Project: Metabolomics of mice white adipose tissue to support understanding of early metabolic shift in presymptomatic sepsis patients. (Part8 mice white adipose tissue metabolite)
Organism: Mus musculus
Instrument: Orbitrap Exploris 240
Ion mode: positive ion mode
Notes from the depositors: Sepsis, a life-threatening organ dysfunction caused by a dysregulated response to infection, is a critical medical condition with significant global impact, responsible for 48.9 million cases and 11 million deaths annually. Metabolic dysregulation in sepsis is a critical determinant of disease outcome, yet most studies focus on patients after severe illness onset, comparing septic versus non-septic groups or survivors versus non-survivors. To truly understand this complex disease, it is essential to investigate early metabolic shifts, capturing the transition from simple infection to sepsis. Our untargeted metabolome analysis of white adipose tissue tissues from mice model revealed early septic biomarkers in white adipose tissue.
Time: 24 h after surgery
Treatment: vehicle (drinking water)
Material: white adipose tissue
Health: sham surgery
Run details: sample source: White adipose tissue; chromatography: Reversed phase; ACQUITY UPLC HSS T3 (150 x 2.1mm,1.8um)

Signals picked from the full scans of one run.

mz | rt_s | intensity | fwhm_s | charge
88.076 | 156 | 2.4e5 | 34 | -
130.050 | 157 | 2.2e5 | 5 | 1
86.096 | 159 | 2.4e5 | 7 | 1
116.071 | 159 | 2.2e5 | 7 | 1
257.247 | 161 | 1.7e5 | 316 | -
88.076 | 165 | 2.2e5 | 10 | -
146.092 | 169 | 4.8e5 | 4 | 1
192.159 | 174 | 1.4e5 | 5 | -
88.076 | 181 | 2.3e5 | 27 | -
79.956 | 189 | 1.3e5 | 144 | -
114.091 | 191 | 2.4e5 | 96 | -
112.050 | 195 | 1.5e5 | 2 | -
244.093 | 198 | 4.5e5 | 5 | 1
88.076 | 198 | 2.2e5 | 38 | -
139.050 | 198 | 7.9e4 | 5 | -
470.811 | 210 | 6.6e4 | 109 | -
107.070 | 213 | 2.7e5 | 6 | -
89.060 | 213 | 1.8e5 | 7 | -
124.097 | 213 | 7.1e4 | 5 | -
136.062 | 219 | 1.8e5 | 6 | -
135.969 | 222 | 4.4e5 | 125 | 1
264.873 | 222 | 3.6e5 | 112 | -
263.889 | 222 | 3.1e5 | 114 | 1
281.899 | 222 | 9.7e4 | 114 | -
90.948 | 222 | 8.2e4 | 131 | -
318.792 | 222 | 8.0e4 | 112 | -
96.982 | 222 | 7.6e4 | 141 | -
136.953 | 222 | 7.4e4 | 103 | -
336.803 | 222 | 6.4e4 | 111 | -
176.972 | 222 | 2.3e5 | 202 | -
484.828 | 222 | 1.4e5 | 110 | 1
282.883 | 222 | 1.3e5 | 113 | -
115.963 | 222 | 1.0e5 | 203 | -
134.961 | 222 | 9.5e4 | 113 | -
72.937 | 222 | 7.6e4 | 135 | -
467.801 | 222 | 7.2e4 | 111 | -
464.722 | 222 | 6.4e4 | 112 | -
246.862 | 222 | 6.1e4 | 114 | -
485.811 | 223 | 5.9e4 | 111 | -
164.948 | 224 | 6.6e4 | 161 | -
252.897 | 226 | 7.6e4 | 111 | -
132.102 | 229 | 2.1e5 | 6 | -
86.096 | 229 | 2.0e5 | 6 | -
99.080 | 229 | 1.2e5 | 5 | -
363.790 | 233 | 6.5e4 | 112 | -
73.969 | 239 | 3.3e5 | 106 | -
360.025 | 240 | 7.6e4 | 7 | -
359.041 | 240 | 7.5e4 | 7 | -
283.093 | 240 | 5.5e4 | 4 | -
477.391 | 241 | 2.6e5 | 4 | -
337.241 | 241 | 1.7e5 | 3 | -
478.398 | 241 | 1.5e5 | 3 | 1
383.247 | 241 | 1.3e5 | 4 | 1
382.239 | 241 | 1.2e5 | 4 | -
164.147 | 241 | 1.1e5 | 5 | -
618.548 | 241 | 1.1e5 | 3 | 1
531.815 | 241 | 9.8e4 | 3 | 2
287.087 | 241 | 9.1e4 | 6 | -
813.624 | 241 | 7.9e4 | 3 | 1
143.162 | 241 | 7.5e4 | 5 | -
504.855 | 241 | 6.2e4 | 3 | 2
483.171 | 241 | 5.9e4 | 4 | -
487.945 | 241 | 5.5e4 | 8 | -
241.083 | 242 | 1.2e5 | 6 | -
476.384 | 242 | 1.0e5 | 4 | -
140.152 | 243 | 3.0e5 | 5 | -
94.147 | 243 | 1.8e5 | 5 | 1
150.055 | 245 | 7.5e4 | 8 | -
252.144 | 246 | 9.4e4 | 26 | 1
168.065 | 246 | 7.9e4 | 10 | -
114.091 | 248 | 2.4e5 | 9 | -
79.956 | 249 | 9.9e4 | 11 | -
162.956 | 250 | 2.2e5 | 125 | -
163.940 | 250 | 9.4e4 | 122 | -
96.982 | 250 | 5.4e4 | 10 | -
132.102 | 250 | 4.2e5 | 6 | 1
318.792 | 250 | 6.5e4 | 62 | -
86.096 | 251 | 3.2e5 | 6 | 1
484.828 | 252 | 1.2e5 | 10 | -
462.825 | 252 | 1.1e5 | 11 | 1
470.812 | 252 | 7.2e4 | 9 | -
485.811 | 252 | 6.8e4 | 9 | -
90.971 | 253 | 1.1e5 | 34 | -
467.801 | 253 | 8.2e4 | 10 | -
119.959 | 253 | 1.5e5 | 136 | -
363.790 | 253 | 7.0e4 | 86 | -
381.800 | 253 | 5.6e4 | 68 | -
103.050 | 254 | 7.7e4 | 22 | -
75.969 | 255 | 5.9e4 | 220 | -
215.994 | 255 | 2.6e5 | 6 | -
118.966 | 255 | 1.8e5 | 39 | -
119.959 | 255 | 1.7e5 | 29 | -
217.992 | 255 | 1.2e5 | 6 | -
254.139 | 255 | 1.0e5 | 7 | -
335.006 | 256 | 6.1e5 | 3 | 1
273.084 | 256 | 3.6e5 | 3 | -
138.043 | 256 | 3.1e5 | 4 | 1
88.076 | 256 | 2.5e5 | 14 | -
175.002 | 256 | 2.1e5 | 3 | -
295.066 | 256 | 9.8e4 | 3 | -
74.097 | 257 | 3.6e5 | 5 | 1
216.978 | 257 | 1.1e5 | 6 | -
225.126 | 257 | 1.1e5 | 6 | -
148.977 | 258 | 2.0e5 | 81 | -
198.053 | 259 | 4.3e5 | 3 | -
88.076 | 259 | 2.7e5 | 4 | -
313.310 | 259 | 1.9e5 | 330 | 1
464.722 | 260 | 5.4e4 | 87 | -
295.891 | 261 | 6.8e4 | 53 | -
132.958 | 262 | 4.5e5 | 11 | -
93.055 | 262 | 5.9e4 | 10 | -
139.050 | 262 | 4.9e5 | 3 | 1
189.073 | 262 | 4.7e5 | 12 | 1
146.118 | 262 | 4.4e5 | 10 | 1
262.128 | 262 | 2.8e5 | 5 | -
121.040 | 262 | 2.7e5 | 4 | -
112.050 | 262 | 1.7e5 | 4 | -
75.044 | 262 | 9.5e4 | 11 | -
79.956 | 262 | 8.3e4 | 16 | -
119.070 | 262 | 6.8e4 | 13 | -
152.107 | 263 | 4.8e5 | 8 | 1
83.060 | 263 | 1.0e5 | 24 | -
182.081 | 264 | 4.0e5 | 4 | 1
165.055 | 264 | 2.0e5 | 4 | -
136.076 | 264 | 1.0e5 | 4 | -
132.958 | 266 | 5.3e5 | 4 | -
239.248 | 267 | 9.3e4 | 2 | -
126.066 | 268 | 6.4e4 | 4 | -
74.060 | 270 | 3.7e5 | 12 | -
114.066 | 270 | 6.9e4 | 159 | -
613.159 | 271 | 4.2e5 | 3 | 1
102.091 | 271 | 1.4e5 | 3 | -
203.178 | 271 | 1.3e5 | 2 | -
667.078 | 271 | 1.0e5 | 3 | -
130.050 | 271 | 6.6e4 | 14 | -
261.144 | 272 | 3.7e5 | 2 | -
282.119 | 272 | 2.6e5 | 3 | -
175.023 | 274 | 8.5e4 | 3 | -
252.965 | 274 | 5.4e4 | 3 | -
107.070 | 276 | 1.4e5 | 18 | -
245.077 | 277 | 6.4e5 | 2 | -
114.091 | 277 | 2.8e5 | 6 | -
154.123 | 277 | 1.9e5 | 3 | -
172.147 | 277 | 1.0e5 | 2 | -
96.081 | 277 | 9.9e4 | 2 | -
444.926 | 277 | 7.2e4 | 2 | -
118.123 | 277 | 1.5e5 | 3 | -
86.060 | 279 | 2.2e5 | 4 | -
196.181 | 280 | 4.1e5 | 3 | -
210.112 | 280 | 2.0e5 | 8 | 1
96.044 | 280 | 1.8e5 | 45 | -
136.062 | 280 | 1.3e5 | 28 | -
327.682 | 282 | 5.5e5 | 3 | -
107.070 | 282 | 1.8e5 | 53 | -
89.071 | 282 | 8.0e4 | 79 | -
124.052 | 283 | 2.2e5 | 3 | -
307.025 | 284 | 4.8e5 | 3 | -
202.004 | 284 | 2.4e5 | 3 | -
309.023 | 284 | 1.9e5 | 3 | -
204.002 | 284 | 9.3e4 | 3 | -
200.074 | 284 | 7.6e4 | 3 | -
252.123 | 284 | 1.8e5 | 9 | 1
250.144 | 284 | 1.7e5 | 9 | 1
135.044 | 284 | 5.7e4 | 8 | -
172.170 | 285 | 8.1e4 | 7 | -
271.140 | 286 | 2.1e5 | 3 | -
159.013 | 286 | 1.0e5 | 115 | -
123.092 | 286 | 9.0e4 | 25 | -
230.175 | 287 | 9.5e4 | 2 | -
159.065 | 287 | 7.2e4 | 4 | -
166.072 | 288 | 1.3e5 | 3 | -
339.059 | 289 | 2.2e5 | 2 | -
236.128 | 289 | 3.3e5 | 12 | 1
229.155 | 289 | 8.9e4 | 4 | -
218.175 | 290 | 8.4e4 | 3 | -
156.138 | 291 | 5.0e5 | 3 | 1
217.068 | 291 | 9.4e4 | 19 | -
150.969 | 293 | 5.1e5 | 33 | 1
212.206 | 294 | 1.1e5 | 4 | 2
177.076 | 294 | 8.9e4 | 18 | -
196.097 | 294 | 2.9e5 | 3 | -
431.819 | 295 | 8.1e4 | 45 | -
167.118 | 296 | 6.0e4 | 4 | -
153.066 | 296 | 3.2e5 | 3 | -
154.050 | 296 | 1.1e5 | 2 | -
238.144 | 297 | 3.1e5 | 16 | -
117.055 | 297 | 1.4e5 | 18 | -
262.165 | 297 | 5.8e4 | 4 | -
178.123 | 298 | 1.3e5 | 10 | -
385.129 | 300 | 2.3e5 | 3 | -
246.206 | 301 | 2.3e5 | 3 | -
114.091 | 301 | 3.0e5 | 26 | -
282.170 | 302 | 5.5e4 | 9 | -
254.139 | 303 | 5.8e4 | 17 | -
138.043 | 304 | 3.2e5 | 3 | -
153.066 | 304 | 3.0e5 | 3 | -
313.126 | 304 | 2.4e5 | 3 | -
348.036 | 304 | 2.2e5 | 4 | -
369.013 | 304 | 1.3e5 | 3 | -
350.035 | 304 | 9.7e4 | 3 | -
274.201 | 304 | 8.3e4 | 3 | -
159.028 | 304 | 8.2e4 | 5 | -
199.128 | 304 | 7.8e4 | 3 | -
114.055 | 304 | 6.9e4 | 157 | -
165.031 | 304 | 3.8e5 | 3 | -
362.086 | 304 | 3.7e5 | 3 | -
182.058 | 304 | 3.0e5 | 3 | -
245.100 | 306 | 4.5e5 | 23 | 1
199.180 | 307 | 3.1e5 | 19 | 1
284.099 | 307 | 1.1e5 | 3 | -
152.057 | 307 | 8.9e4 | 4 | -
246.206 | 308 | 1.6e5 | 3 | -
271.075 | 308 | 1.4e5 | 4 | -
79.956 | 308 | 6.0e4 | 26 | -
173.078 | 309 | 2.6e5 | 4 | -
168.123 | 309 | 1.9e5 | 4 | -
133.086 | 309 | 1.9e5 | 4 | -
187.144 | 309 | 1.5e5 | 3 | -
83.049 | 309 | 8.3e4 | 38 | -
484.828 | 309 | 7.5e4 | 25 | -
348.070 | 309 | 7.1e4 | 3 | -
485.359 | 312 | 3.6e5 | 3 | -
236.128 | 312 | 2.9e5 | 10 | 1
431.819 | 312 | 6.5e4 | 26 | 1
150.969 | 313 | 5.7e5 | 22 | -
99.044 | 313 | 4.7e5 | 4 | -
88.076 | 313 | 3.2e5 | 63 | -
115.075 | 313 | 1.8e5 | 29 | -
71.049 | 313 | 7.0e4 | 4 | -
163.123 | 314 | 6.7e4 | 3 | -
216.196 | 315 | 5.6e4 | 3 | -
278.889 | 315 | 5.5e4 | 26 | -
160.076 | 316 | 4.1e5 | 3 | -
152.057 | 316 | 2.6e5 | 5 | -
314.850 | 316 | 6.6e4 | 66 | -
264.159 | 316 | 5.7e4 | 4 | -
165.031 | 317 | 3.0e5 | 9 | 1
240.144 | 318 | 1.3e5 | 7 | -
131.070 | 318 | 1.1e5 | 26 | -
149.081 | 318 | 9.6e4 | 36 | -
307.065 | 320 | 4.2e5 | 3 | -
122.096 | 320 | 9.7e4 | 8 | -
255.207 | 321 | 8.3e4 | 3 | -
104.963 | 323 | 1.9e5 | 139 | -
276.181 | 323 | 1.4e5 | 2 | -
250.144 | 323 | 3.1e5 | 6 | 1
220.146 | 323 | 1.5e5 | 3 | -
276.108 | 324 | 1.7e5 | 10 | 1
101.060 | 324 | 1.4e5 | 41 | -
128.071 | 325 | 6.2e4 | 75 | -
144.066 | 326 | 1.1e5 | 82 | -
136.062 | 328 | 2.2e5 | 5 | -
100.112 | 328 | 1.2e5 | 46 | -
239.175 | 328 | 5.6e4 | 6 | -
138.128 | 328 | 2.9e5 | 4 | -
144.138 | 328 | 2.1e5 | 3 | -
239.149 | 330 | 2.6e5 | 4 | -
256.175 | 330 | 1.9e5 | 3 | -
149.961 | 330 | 1.1e5 | 132 | -
391.996 | 330 | 1.1e5 | 5 | -
405.005 | 330 | 5.9e4 | 5 | -
138.093 | 331 | 5.4e5 | 3 | -
823.344 | 331 | 5.3e5 | 3 | -
801.362 | 331 | 5.3e5 | 2 | -
479.763 | 331 | 4.4e5 | 2 | -
628.233 | 331 | 3.4e5 | 3 | 2
109.092 | 331 | 3.1e5 | 3 | -
679.349 | 331 | 3.1e5 | 2 | -
792.874 | 331 | 2.8e5 | 2 | -
446.182 | 331 | 2.5e5 | 3 | -
686.833 | 331 | 2.2e5 | 3 | -
291.064 | 331 | 2.2e5 | 3 | -
187.126 | 331 | 1.9e5 | 314 | -
447.189 | 331 | 1.8e5 | 3 | -
602.775 | 331 | 1.7e5 | 2 | -
385.213 | 331 | 1.6e5 | 2 | -
110.098 | 331 | 1.5e5 | 3 | -
674.239 | 331 | 1.4e5 | 3 | -
88.968 | 331 | 1.3e5 | 126 | -
305.080 | 331 | 9.2e4 | 4 | -
340.220 | 331 | 9.2e4 | 3 | -
212.092 | 331 | 9.2e4 | 3 | -
346.223 | 331 | 9.2e4 | 4 | -
437.162 | 331 | 8.9e4 | 3 | -
121.954 | 331 | 8.5e4 | 144 | -
272.066 | 331 | 8.5e4 | 3 | -
333.300 | 331 | 8.3e4 | 254 | -
283.263 | 331 | 8.0e4 | 143 | -
131.961 | 331 | 7.4e4 | 122 | -
569.097 | 331 | 7.0e4 | 4 | -
547.115 | 331 | 6.6e4 | 3 | -
211.144 | 331 | 5.7e4 | 7 | -
611.760 | 332 | 5.8e5 | 3 | -
175.134 | 332 | 5.3e5 | 3 | -
558.341 | 332 | 4.9e5 | 3 | -
600.771 | 332 | 4.6e5 | 3 | -
595.288 | 332 | 3.9e5 | 3 | -
973.483 | 332 | 3.8e5 | 3 | 1
698.324 | 332 | 3.4e5 | 2 | 2
172.124 | 332 | 2.7e5 | 3 | -
400.178 | 332 | 2.7e5 | 3 | -
611.261 | 332 | 2.6e5 | 3 | -
745.429 | 332 | 2.6e5 | 3 | -
195.112 | 332 | 2.5e5 | 3 | -
773.394 | 332 | 2.4e5 | 2 | -
129.128 | 332 | 2.3e5 | 3 | -
113.087 | 332 | 2.2e5 | 3 | -
136.081 | 332 | 2.1e5 | 3 | -
423.167 | 332 | 2.0e5 | 3 | -
258.089 | 332 | 1.6e5 | 3 | -
664.172 | 332 | 1.5e5 | 3 | -
108.086 | 332 | 1.3e5 | 3 | -
155.097 | 332 | 1.2e5 | 3 | -
98.099 | 332 | 1.1e5 | 3 | -
768.417 | 332 | 9.4e4 | 3 | -
419.316 | 332 | 8.0e4 | 314 | -
537.131 | 332 | 7.5e4 | 3 | -
218.100 | 332 | 6.1e4 | 4 | -
133.959 | 332 | 5.5e4 | 4 | -
225.196 | 332 | 1.4e5 | 3 | -
273.055 | 332 | 1.2e5 | 3 | -
315.064 | 332 | 1.2e5 | 4 | -
296.043 | 332 | 9.4e4 | 5 | -
130.963 | 332 | 8.9e4 | 93 | -
265.079 | 333 | 1.3e5 | 6 | -
441.973 | 333 | 5.4e4 | 5 | -
209.102 | 334 | 4.0e5 | 4 | -
163.096 | 334 | 1.1e5 | 4 | -
231.084 | 334 | 1.0e5 | 3 | -
127.050 | 334 | 7.4e4 | 6 | -
97.076 | 334 | 3.3e5 | 47 | -
100.076 | 334 | 2.3e5 | 37 | -
121.084 | 334 | 7.8e4 | 3 | -
191.091 | 334 | 6.8e4 | 3 | -
208.133 | 335 | 2.9e5 | 5 | 1
184.170 | 335 | 1.2e5 | 3 | -
256.850 | 336 | 1.4e5 | 4 | -
247.115 | 336 | 7.1e4 | 3 | -
300.217 | 336 | 4.2e5 | 3 | 1
221.170 | 336 | 3.5e5 | 3 | -
241.155 | 337 | 5.4e4 | 7 | -
359.104 | 338 | 5.2e5 | 3 | -
222.149 | 338 | 2.7e5 | 4 | -
173.081 | 338 | 5.9e4 | 4 | -
264.159 | 339 | 1.4e5 | 4 | -
467.348 | 339 | 1.2e5 | 3 | -
234.178 | 339 | 9.1e4 | 3 | -
136.112 | 339 | 8.5e4 | 10 | -
128.143 | 339 | 6.1e4 | 7 | -
212.149 | 341 | 1.0e5 | 3 | -
180.102 | 341 | 9.5e4 | 6 | -
485.811 | 341 | 5.6e4 | 38 | -
217.105 | 341 | 4.6e5 | 3 | 1
177.112 | 341 | 3.9e5 | 3 | 1
107.070 | 341 | 2.3e5 | 61 | -
127.075 | 341 | 1.0e5 | 4 | -
241.215 | 342 | 3.2e5 | 3 | 2
318.191 | 343 | 1.0e5 | 3 | -
131.070 | 343 | 8.9e4 | 46 | -
250.144 | 345 | 8.7e4 | 11 | -
282.883 | 345 | 7.7e4 | 66 | -
73.028 | 345 | 6.1e4 | 8 | -
179.091 | 346 | 7.3e4 | 5 | -
300.202 | 346 | 3.5e5 | 3 | -
293.191 | 346 | 2.5e5 | 3 | 2
346.222 | 346 | 2.2e5 | 3 | -
283.175 | 346 | 1.9e5 | 3 | -
585.375 | 346 | 1.9e5 | 3 | 1
264.188 | 346 | 1.3e5 | 3 | -
484.828 | 346 | 5.9e4 | 26 | -
664.786 | 347 | 1.6e5 | 3 | 2
269.159 | 348 | 4.9e5 | 5 | 1
202.107 | 348 | 2.8e5 | 4 | -
90.055 | 348 | 2.1e5 | 3 | -
240.079 | 348 | 1.9e5 | 3 | -
184.097 | 348 | 1.1e5 | 4 | -
265.196 | 348 | 1.1e5 | 3 | -
286.186 | 348 | 5.5e4 | 5 | -
196.170 | 350 | 2.7e5 | 4 | -
206.139 | 350 | 2.6e5 | 5 | -
234.177 | 350 | 2.3e5 | 3 | -
193.138 | 350 | 2.2e5 | 3 | -
467.348 | 350 | 1.7e5 | 3 | 1
148.097 | 350 | 6.7e4 | 288 | -
254.094 | 351 | 1.5e5 | 3 | -
165.112 | 351 | 8.6e4 | 6 | -
181.072 | 351 | 6.2e4 | 4 | -
284.134 | 351 | 5.4e4 | 3 | -
163.977 | 352 | 2.3e5 | 121 | -
115.039 | 353 | 4.3e5 | 4 | -
263.889 | 353 | 1.4e5 | 66 | -
285.217 | 353 | 5.7e4 | 4 | -
252.109 | 353 | 1.6e5 | 5 | -
362.759 | 354 | 1.1e5 | 3 | -
117.091 | 355 | 1.3e5 | 6 | -
157.083 | 355 | 1.2e5 | 4 | -
269.159 | 355 | 4.0e5 | 4 | -
270.155 | 355 | 2.4e5 | 3 | -
292.201 | 355 | 1.7e5 | 2 | -
235.118 | 355 | 6.2e4 | 6 | -
